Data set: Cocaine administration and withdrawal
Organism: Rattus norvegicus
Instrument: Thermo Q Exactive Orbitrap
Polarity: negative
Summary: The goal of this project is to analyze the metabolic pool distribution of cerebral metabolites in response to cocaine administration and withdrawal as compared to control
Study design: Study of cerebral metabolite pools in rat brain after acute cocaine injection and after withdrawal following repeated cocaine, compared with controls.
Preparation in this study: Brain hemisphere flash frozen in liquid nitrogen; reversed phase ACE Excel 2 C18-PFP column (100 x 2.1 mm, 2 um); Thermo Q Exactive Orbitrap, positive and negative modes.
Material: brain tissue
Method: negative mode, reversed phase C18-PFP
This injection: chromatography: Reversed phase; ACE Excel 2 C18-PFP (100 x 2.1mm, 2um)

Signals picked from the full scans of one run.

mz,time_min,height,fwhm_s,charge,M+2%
552.8,6.01,8.8e3,2,-,-
462.1,6.01,8.1e3,2,-,-
563.2,6.01,7.8e3,4,-,-
165.0,6.01,7.8e3,5,-,-
866.3,6.01,6.7e3,4,-,-
687.8,6.02,3.5e4,4,-,-
744.7,6.02,3.4e4,3,-,-
649.7,6.02,3.3e4,3,-,-
970.2,6.02,2.3e4,3,-,-
453.4,6.02,1.3e4,4,-,-
555.6,6.02,1.2e4,3,-,-
693.2,6.02,1.0e4,5,-,-
344.3,6.02,9.1e3,2,-,-
947.1,6.02,8.9e3,3,-,-
460.4,6.02,8.4e3,2,-,-
161.1,6.02,6.7e3,6,-,-
363.4,6.03,5.8e4,3,1,-
556.3,6.03,5.3e4,3,-,-
647.6,6.03,4.6e4,23,-,-
726.5,6.03,4.6e4,15,-,-
659.6,6.03,3.0e4,3,-,-
956.2,6.03,2.7e4,3,1,-
978.8,6.03,2.4e4,2,-,-
452.4,6.03,2.0e4,3,-,-
628.4,6.03,1.9e4,4,-,-
931.5,6.03,1.9e4,10,-,-
618.3,6.03,1.6e4,3,-,-
451.4,6.03,1.4e4,10,-,-
520.5,6.03,1.4e4,11,-,-
479.3,6.03,1.3e4,1,-,-
620.1,6.03,1.2e4,3,-,-
529.3,6.03,1.0e4,4,-,-
643.2,6.03,9.4e3,6,-,-
951.3,6.03,7.2e3,6,-,-
667.0,6.04,5.1e4,4,1,29
657.4,6.04,4.4e4,2,-,-
564.3,6.04,3.5e4,5,-,-
901.9,6.04,2.9e4,4,-,-
334.3,6.04,2.5e4,3,-,-
309.2,6.04,2.4e4,3,-,-
414.3,6.04,2.3e4,2,-,-
808.2,6.04,2.3e4,2,-,-
698.9,6.04,1.6e4,3,-,-
669.4,6.04,1.4e4,3,-,-
532.1,6.04,1.4e4,3,-,-
826.8,6.04,1.4e4,3,-,-
601.3,6.04,9.0e3,9,-,-
187.1,6.04,8.9e3,4,-,-
768.4,6.04,8.7e3,4,-,-
633.9,6.04,2.6e4,5,-,-
685.7,6.04,2.2e4,4,-,-
422.6,6.04,2.2e4,3,-,-
678.9,6.04,2.1e4,3,-,-
915.0,6.04,2.0e4,7,-,-
404.4,6.04,2.0e4,3,-,-
691.5,6.04,1.4e4,5,-,-
774.6,6.04,1.2e4,11,-,-
986.1,6.04,9.9e3,3,-,-
632.8,6.05,3.5e4,16,-,-
386.1,6.05,3.0e4,3,-,-
291.3,6.05,2.9e4,3,1,-
672.6,6.05,2.7e4,5,-,-
603.5,6.05,2.0e4,2,-,-
851.4,6.05,1.4e4,6,-,-
269.2,6.05,1.4e4,3,-,-
886.4,6.05,1.4e4,3,-,-
635.9,6.05,1.3e4,3,-,-
682.3,6.05,9.7e3,2,-,-
493.7,6.05,9.7e3,3,-,-
825.9,6.06,4.8e4,6,-,-
772.3,6.06,1.5e4,9,-,-
884.7,6.06,1.4e4,2,-,-
508.5,6.06,1.3e4,3,-,-
681.1,6.06,1.3e4,2,-,-
477.5,6.06,9.9e3,5,-,-
847.7,6.06,8.9e3,3,-,-
953.9,6.06,7.9e3,2,-,-
701.0,6.06,7.0e3,2,-,-
707.6,6.06,6.4e3,6,-,-
743.6,6.06,5.8e4,11,-,-
888.4,6.06,4.7e4,15,-,-
818.1,6.06,3.9e4,3,-,-
819.2,6.06,3.3e4,5,-,-
859.6,6.06,3.1e4,2,-,-
861.5,6.06,2.6e4,5,-,-
807.5,6.06,2.3e4,3,-,-
805.3,6.06,1.6e4,4,-,-
972.1,6.06,1.4e4,12,-,-
631.9,6.06,1.4e4,4,-,-
935.3,6.06,1.4e4,2,-,-
251.1,6.06,1.3e4,8,-,-
945.0,6.06,1.1e4,9,-,-
315.2,6.06,1.0e4,10,-,-
472.4,6.06,9.1e3,2,-,-
983.7,6.06,7.5e3,12,-,-
451.2,6.06,7.1e3,4,-,-
381.6,6.06,7.1e3,2,-,-
506.3,6.07,4.2e4,3,1,-
570.0,6.07,2.5e4,3,1,-
157.1,6.07,2.0e4,6,-,-
564.6,6.07,1.9e4,5,-,-
394.2,6.07,1.8e4,3,-,-
829.3,6.07,1.6e4,2,-,-
694.7,6.07,1.5e4,3,-,-
812.6,6.07,1.4e4,14,-,-
908.7,6.07,1.4e4,13,-,-
959.8,6.07,1.3e4,6,-,-
845.5,6.07,1.2e4,8,1,-
919.3,6.07,1.2e4,5,-,-
879.4,6.07,1.1e4,6,-,-
917.2,6.07,1.1e4,4,-,-
906.3,6.07,1.0e4,14,1,-
683.3,6.07,1.0e4,2,-,-
977.7,6.07,9.9e3,4,-,-
892.4,6.07,9.5e3,3,-,-
992.9,6.07,8.3e3,9,-,-
887.3,6.08,4.1e4,12,-,-
827.1,6.08,2.7e4,8,-,-
392.8,6.08,2.5e4,5,-,-
903.9,6.08,2.2e4,4,-,-
834.7,6.08,1.8e4,16,1,-
802.1,6.08,1.6e4,4,-,-
942.0,6.08,1.6e4,6,1,-
607.5,6.08,1.5e4,2,-,-
913.8,6.08,1.5e4,4,-,-
852.5,6.08,1.4e4,6,1,-
816.5,6.08,1.2e4,4,-,-
589.9,6.08,1.1e4,3,-,-
824.5,6.08,1.0e4,4,-,-
335.3,6.08,9.9e3,4,-,-
955.2,6.08,8.5e3,3,-,-
840.8,6.08,8.3e3,4,-,-
243.1,6.08,6.5e3,6,-,-
782.0,6.08,2.6e4,4,-,-
433.4,6.08,2.5e4,2,-,-
462.8,6.08,1.8e4,2,-,-
748.5,6.08,1.7e4,2,-,-
912.2,6.08,1.7e4,4,-,-
801.6,6.08,1.6e4,3,-,-
298.3,6.08,1.5e4,4,-,-
762.6,6.08,1.4e4,3,-,-
360.6,6.08,1.3e4,2,-,-
990.5,6.08,1.2e4,3,-,-
872.4,6.08,1.1e4,2,-,-
299.2,6.08,1.0e4,3,-,-
786.4,6.08,1.0e4,5,-,-
690.2,6.08,8.4e3,3,-,-
822.9,6.08,7.8e3,4,-,-
866.7,6.08,7.5e3,5,-,-
721.1,6.08,7.2e3,3,-,-
796.6,6.08,7.1e3,7,-,-
901.3,6.09,3.7e4,15,1,-
423.4,6.09,2.0e4,2,-,-
431.3,6.09,1.8e4,3,-,-
885.7,6.09,1.7e4,3,-,-
562.6,6.09,1.6e4,4,-,-
905.2,6.09,1.4e4,7,-,-
730.5,6.09,1.2e4,4,-,-
953.2,6.09,1.2e4,6,-,-
430.6,6.09,1.2e4,3,-,-
927.1,6.09,1.1e4,5,-,-
689.7,6.09,1.1e4,5,-,-
793.6,6.09,1.1e4,5,-,-
946.3,6.09,1.0e4,2,-,-
249.3,6.09,1.0e4,11,-,-
952.0,6.09,1.0e4,9,-,-
936.4,6.09,9.9e3,2,-,-
993.5,6.09,9.2e3,4,-,-
610.6,6.09,7.9e3,5,-,-
322.5,6.09,6.7e3,5,-,-
826.2,6.10,4.5e4,5,-,-
862.3,6.10,3.8e4,5,-,-
899.2,6.10,2.2e4,5,-,-
533.5,6.10,2.2e4,4,-,-
958.8,6.10,2.1e4,5,-,-
878.2,6.10,2.1e4,6,-,-
791.8,6.10,1.8e4,6,-,-
651.1,6.10,1.8e4,4,-,-
422.3,6.10,1.6e4,3,-,-
988.4,6.10,1.4e4,2,1,-
432.4,6.10,1.3e4,3,-,-
994.3,6.10,1.3e4,6,-,-
725.9,6.10,1.3e4,5,-,-
449.5,6.10,1.2e4,5,-,-
803.7,6.10,1.2e4,3,-,-
927.3,6.10,1.2e4,4,-,-
966.0,6.10,1.1e4,2,-,-
910.6,6.10,1.1e4,7,-,-
584.3,6.10,1.0e4,5,-,-
794.8,6.10,9.4e3,3,-,-
813.8,6.10,9.0e3,5,-,-
969.1,6.10,8.7e3,4,-,-
169.1,6.10,8.2e3,5,-,-
815.3,6.10,7.8e3,5,-,-
323.4,6.10,7.6e3,4,-,-
897.1,6.10,2.8e4,4,-,-
340.4,6.10,2.6e4,2,-,-
393.5,6.10,2.4e4,5,-,-
429.4,6.10,2.3e4,8,-,-
930.2,6.10,2.1e4,9,-,-
773.6,6.10,1.9e4,12,-,-
199.1,6.10,1.7e4,3,-,-
626.7,6.10,1.4e4,4,-,-
629.5,6.10,1.2e4,7,-,-
583.6,6.10,1.2e4,8,-,-
375.1,6.10,8.9e3,2,-,-
296.4,6.10,8.7e3,2,-,-
772.0,6.10,8.0e3,3,-,-
635.7,6.10,7.3e3,7,-,-
578.1,6.10,7.0e3,4,-,-
758.7,6.10,6.9e3,4,-,-
181.1,6.10,6.7e3,5,-,-
341.0,6.11,5.6e4,2,1,-
384.4,6.11,5.4e4,2,-,-
832.6,6.11,5.4e4,13,1,-
385.1,6.11,3.9e4,3,-,-
818.3,6.11,3.4e4,10,-,-
657.7,6.11,2.4e4,10,-,-
278.6,6.11,2.2e4,3,-,-
683.0,6.11,1.6e4,5,-,-
696.4,6.11,1.4e4,4,-,-
828.6,6.11,1.2e4,4,1,-
929.3,6.11,1.2e4,13,-,-
857.9,6.11,1.1e4,3,-,-
880.5,6.11,1.0e4,4,1,-
733.6,6.11,1.0e4,2,-,-
933.5,6.11,9.7e3,8,-,-
603.8,6.11,9.5e3,3,-,-
520.3,6.11,8.2e3,4,-,-
984.3,6.11,8.2e3,3,-,-
781.2,6.11,7.2e3,3,-,-
678.4,6.11,6.8e3,4,-,-
579.5,6.12,1.5e4,3,-,-
794.4,6.12,1.2e4,5,-,-
838.8,6.12,1.1e4,5,-,-
950.1,6.12,1.1e4,5,-,-
976.9,6.12,1.0e4,2,-,-
643.8,6.12,8.7e3,4,-,-
219.2,6.12,8.7e3,6,-,-
700.6,6.12,8.5e3,8,-,-
211.2,6.12,6.9e3,6,-,-
545.6,6.12,6.5e3,7,-,-
978.4,6.13,1.8e4,9,-,-
883.7,6.13,1.5e4,2,-,-
398.6,6.13,1.3e4,5,-,-
928.2,6.13,9.7e3,4,-,-
300.6,6.13,9.4e3,3,-,-
609.2,6.13,9.1e3,6,1,-
945.8,6.13,8.6e3,3,-,-
999.7,6.13,6.9e3,14,-,-
627.4,6.13,2.6e4,15,-,-
696.7,6.13,1.3e4,7,-,-
671.0,6.13,1.2e4,3,-,-
631.4,6.13,1.1e4,4,-,-
724.3,6.13,1.1e4,3,-,-
747.7,6.13,7.1e3,6,-,-
959.1,6.14,2.1e4,4,1,-
946.6,6.14,1.7e4,4,-,-
606.9,6.14,1.5e4,7,1,-
989.7,6.14,1.4e4,8,-,-
443.3,6.14,1.2e4,3,-,-
963.0,6.14,1.1e4,3,-,-
460.6,6.14,7.7e3,9,-,-
954.2,6.14,7.5e3,7,-,-
122.0,6.14,6.9e3,3,-,-
907.3,6.14,6.8e3,9,-,-
936.1,6.15,4.3e4,4,-,-
886.6,6.15,2.3e4,5,-,-
741.9,6.15,2.3e4,3,-,-
903.3,6.15,2.2e4,12,-,-
799.1,6.15,2.0e4,8,-,-
633.4,6.15,1.5e4,5,-,-
804.5,6.15,1.5e4,9,-,-
981.9,6.15,1.4e4,14,-,-
716.6,6.15,1.2e4,5,-,-
855.6,6.15,1.1e4,3,-,-
992.2,6.15,1.0e4,2,-,-
776.5,6.15,9.6e3,10,-,-
601.6,6.15,9.5e3,5,-,-
972.6,6.15,8.5e3,4,-,-
362.5,6.15,7.8e3,4,-,-
625.4,6.15,7.7e3,6,-,-
693.5,6.15,7.1e3,4,-,-
520.7,6.15,6.5e3,3,-,-
849.4,6.16,2.9e4,7,-,-
561.6,6.16,2.0e4,7,-,-
892.2,6.16,1.5e4,6,-,-
740.6,6.16,1.5e4,10,-,-
944.2,6.16,1.4e4,13,-,-
844.3,6.16,1.3e4,4,-,-
570.2,6.16,1.2e4,3,-,-
947.0,6.16,1.2e4,5,-,-
803.8,6.16,1.2e4,4,-,-
918.4,6.16,1.1e4,8,-,-
697.5,6.16,1.1e4,9,-,-
686.4,6.16,1.1e4,4,-,-
775.6,6.16,1.0e4,7,-,-
250.3,6.16,1.0e4,12,-,-
883.4,6.16,8.6e3,7,-,-
941.4,6.16,7.4e3,8,-,-
302.3,6.16,7.2e3,9,-,-
853.7,6.16,6.9e3,6,-,-
465.4,6.16,1.6e4,5,1,-
656.4,6.16,1.5e4,4,-,-
328.7,6.16,1.0e4,3,-,-
750.6,6.16,6.5e3,9,-,-
890.2,6.17,5.6e4,13,-,-
656.8,6.17,2.6e4,7,-,-
904.2,6.17,2.1e4,6,-,-
856.0,6.17,2.0e4,3,-,-
958.3,6.17,1.8e4,4,-,-
813.8,6.17,1.3e4,2,-,-
988.7,6.17,1.1e4,5,-,-
846.6,6.17,1.1e4,6,-,-
820.4,6.17,1.1e4,8,-,-
391.3,6.17,9.8e3,2,-,-
954.7,6.17,9.7e3,3,-,-
664.8,6.17,8.2e3,9,-,-
922.3,6.17,7.7e3,10,-,-
583.3,6.17,7.4e3,5,-,-
766.5,6.17,6.8e3,7,-,-
421.8,6.18,3.4e4,3,-,-
811.6,6.18,3.1e4,14,-,-
914.5,6.18,2.5e4,5,-,-
324.3,6.18,2.0e4,2,-,-
856.4,6.18,1.9e4,6,-,-
377.4,6.18,1.9e4,4,-,-
913.2,6.18,1.9e4,6,-,-
979.3,6.18,1.6e4,7,-,-
534.6,6.18,1.5e4,4,-,-
675.8,6.18,1.2e4,3,-,-
924.1,6.18,1.0e4,9,-,-
264.4,6.18,9.1e3,4,-,-
934.1,6.18,8.8e3,2,-,-
792.4,6.18,8.4e3,9,-,-
990.7,6.18,8.1e3,4,-,-
975.1,6.18,7.6e3,13,-,-
417.2,6.19,5.0e4,3,1,-
287.4,6.19,4.6e4,2,1,7
644.9,6.19,2.7e4,8,-,-
798.0,6.19,2.6e4,9,-,-
319.3,6.19,2.6e4,3,-,-
728.6,6.19,2.5e4,5,-,-
842.2,6.19,2.3e4,7,-,-
424.2,6.19,2.3e4,5,1,-
672.7,6.19,2.2e4,6,-,-
860.6,6.19,2.2e4,13,-,-
369.4,6.19,2.0e4,3,-,-
311.3,6.19,2.0e4,3,-,-
758.4,6.19,1.6e4,2,-,-
421.2,6.19,1.5e4,4,-,-
698.6,6.19,1.4e4,8,-,-
993.9,6.19,1.3e4,4,-,-
353.3,6.19,1.2e4,3,-,-
434.9,6.19,1.1e4,2,-,-
619.0,6.19,1.1e4,4,-,-
817.4,6.19,1.0e4,8,-,-
899.3,6.19,9.8e3,7,-,-
987.9,6.19,9.3e3,4,-,-
731.0,6.19,9.2e3,3,-,-
585.4,6.19,9.1e3,4,-,-
637.1,6.19,7.9e3,3,-,-
820.1,6.19,7.6e3,7,-,-
553.5,6.19,2.4e4,3,-,-
403.3,6.19,2.1e4,6,-,-
895.8,6.19,1.1e4,3,-,-
969.4,6.19,8.8e3,3,-,-
884.5,6.19,8.3e3,6,-,-
308.5,6.19,8.0e3,4,-,-
845.2,6.19,7.3e3,4,-,-
837.2,6.19,7.1e3,5,1,-
973.1,6.19,6.7e3,5,-,-
915.4,6.20,3.0e4,5,1,-
958.8,6.20,2.5e4,5,-,-
981.3,6.20,1.4e4,6,-,-
682.8,6.20,1.4e4,5,-,-
741.8,6.20,1.3e4,3,-,-
857.7,6.20,1.1e4,5,-,-
785.8,6.20,9.6e3,5,-,-
498.7,6.20,8.6e3,4,-,-
998.6,6.20,8.1e3,7,-,-
652.8,6.20,7.8e3,3,-,-
814.7,6.20,7.2e3,6,-,-
746.8,6.20,6.7e3,4,-,-
938.5,6.21,1.4e4,6,-,-
881.6,6.21,1.1e4,8,-,-
835.4,6.21,1.1e4,6,-,-
966.3,6.21,1.0e4,3,-,-
804.1,6.21,9.9e3,3,-,-
822.7,6.21,9.4e3,5,-,-
840.2,6.21,8.6e3,3,-,-
692.4,6.21,7.9e3,3,-,-
998.1,6.21,7.7e3,6,-,-
784.8,6.21,7.1e3,11,-,-
732.6,6.21,7.0e3,10,-,-
441.4,6.22,1.8e4,3,-,-
821.1,6.22,1.6e4,5,-,-
656.9,6.22,1.6e4,4,-,-
843.2,6.22,1.5e4,6,-,-
822.3,6.22,1.4e4,4,-,-
